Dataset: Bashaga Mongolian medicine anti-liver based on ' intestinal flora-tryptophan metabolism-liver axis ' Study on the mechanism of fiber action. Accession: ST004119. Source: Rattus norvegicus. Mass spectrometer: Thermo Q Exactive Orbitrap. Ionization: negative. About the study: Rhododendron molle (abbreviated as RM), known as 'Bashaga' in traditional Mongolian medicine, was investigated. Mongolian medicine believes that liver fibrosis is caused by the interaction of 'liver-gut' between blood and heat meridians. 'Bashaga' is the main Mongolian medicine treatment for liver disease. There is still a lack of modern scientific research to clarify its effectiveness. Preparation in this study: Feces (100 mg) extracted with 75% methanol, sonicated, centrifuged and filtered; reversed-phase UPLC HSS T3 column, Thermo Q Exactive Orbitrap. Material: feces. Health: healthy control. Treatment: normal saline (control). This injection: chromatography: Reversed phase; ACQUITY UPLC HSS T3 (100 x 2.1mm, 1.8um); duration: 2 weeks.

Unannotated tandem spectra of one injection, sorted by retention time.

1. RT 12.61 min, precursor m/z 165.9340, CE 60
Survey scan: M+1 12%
strong (>30%): 66.0083
medium (5-30%): 92.3389
weak (<5%): 59.9937 60.3224 61.2762 68.7241 84.4961

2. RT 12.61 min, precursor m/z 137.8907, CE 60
strong (>30%): 99.9245 100.9245
medium (5-30%): 65.0381 93.0331 101.9227 137.8913

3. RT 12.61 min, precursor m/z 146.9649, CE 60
strong (>30%): 61.9870

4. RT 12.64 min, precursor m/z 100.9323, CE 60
strong (>30%): 99.9244
medium (5-30%): 100.9246 100.9322 100.9595

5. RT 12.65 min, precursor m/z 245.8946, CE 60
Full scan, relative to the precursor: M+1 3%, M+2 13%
strong (>30%): 61.9869

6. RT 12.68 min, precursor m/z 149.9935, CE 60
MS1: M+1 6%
strong (>30%): 61.9867 74.5154 96.6750 104.7514 118.8990 143.6907

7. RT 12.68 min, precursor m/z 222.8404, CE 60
strong (>30%): 99.9244
medium (5-30%): 61.9869 71.4491 78.1509 86.6483 95.8523

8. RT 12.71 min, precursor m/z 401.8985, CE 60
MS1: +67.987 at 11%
strong (>30%): 61.9869

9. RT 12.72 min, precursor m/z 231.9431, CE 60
strong (>30%): 61.9869

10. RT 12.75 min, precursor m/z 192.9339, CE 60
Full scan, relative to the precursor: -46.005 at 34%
strong (>30%): 65.9970 99.9243
medium (5-30%): 56.0239 57.0709 59.9442 85.1177 109.9322 153.1075 155.0285

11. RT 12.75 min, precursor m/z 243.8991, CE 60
strong (>30%): 61.9869
weak (<5%): 99.9248

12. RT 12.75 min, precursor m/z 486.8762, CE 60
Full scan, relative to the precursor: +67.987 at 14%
strong (>30%): 69.0294 96.1136 101.0658 212.2323

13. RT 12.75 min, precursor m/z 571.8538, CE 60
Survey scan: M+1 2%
strong (>30%): 89.7602 92.3442 121.3754 141.9506 161.4536 366.6280 540.2732

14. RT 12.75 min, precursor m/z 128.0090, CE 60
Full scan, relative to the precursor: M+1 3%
strong (>30%): 56.5164 71.7812 72.8385 77.5782 81.2682 92.3417 99.9240 109.8421

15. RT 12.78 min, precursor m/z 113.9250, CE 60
strong (>30%): 97.9299
medium (5-30%): 113.9249

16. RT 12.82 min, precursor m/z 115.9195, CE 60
strong (>30%): 99.9244
medium (5-30%): 100.9246 115.9194

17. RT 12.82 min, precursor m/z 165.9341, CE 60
strong (>30%): 66.0083
medium (5-30%): 50.1481 56.1136 59.2649 62.0969 70.3370 74.5368 83.4940 96.1182 140.4182

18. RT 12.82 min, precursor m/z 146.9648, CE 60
strong (>30%): 61.9869

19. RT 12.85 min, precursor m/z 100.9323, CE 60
strong (>30%): 100.9323
medium (5-30%): 83.9295

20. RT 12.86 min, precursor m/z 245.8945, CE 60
strong (>30%): 61.9869
medium (5-30%): 99.9245 105.0277 107.9730 138.9744
weak (<5%): 115.9196

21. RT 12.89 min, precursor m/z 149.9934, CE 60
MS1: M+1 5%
strong (>30%): 67.5029 92.3424 111.4532 118.8976

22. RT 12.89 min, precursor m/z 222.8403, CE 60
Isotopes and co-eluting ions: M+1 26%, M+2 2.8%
strong (>30%): 99.9243
medium (5-30%): 100.9245
weak (<5%): 56.0610 71.0419 177.9778 199.8506

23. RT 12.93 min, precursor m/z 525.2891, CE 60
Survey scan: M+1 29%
strong (>30%): 79.9559 149.0597
medium (5-30%): 183.9535 191.9151 218.8364 354.9675 375.2290

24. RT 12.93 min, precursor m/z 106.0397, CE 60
strong (>30%): 64.0178 65.0130 106.0396

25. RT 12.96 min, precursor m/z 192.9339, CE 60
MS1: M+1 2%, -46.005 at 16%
strong (>30%): 65.9970 99.9244 109.9326
medium (5-30%): 55.9587 62.8995 79.0181 81.0633

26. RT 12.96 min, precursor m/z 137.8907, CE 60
strong (>30%): 93.0331 99.9244
medium (5-30%): 63.9781 69.9513 100.9244 101.9227 137.8913

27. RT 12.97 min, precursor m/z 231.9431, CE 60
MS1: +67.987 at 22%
strong (>30%): 61.9869
medium (5-30%): 99.9248 116.9192 162.1624
weak (<5%): 53.9821 60.0019 117.9183

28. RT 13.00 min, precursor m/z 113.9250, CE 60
strong (>30%): 97.9299
medium (5-30%): 113.9249

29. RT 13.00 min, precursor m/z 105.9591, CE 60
strong (>30%): 105.9591
medium (5-30%): 54.5336 65.0131 67.7598 78.5993 80.3531 95.5510
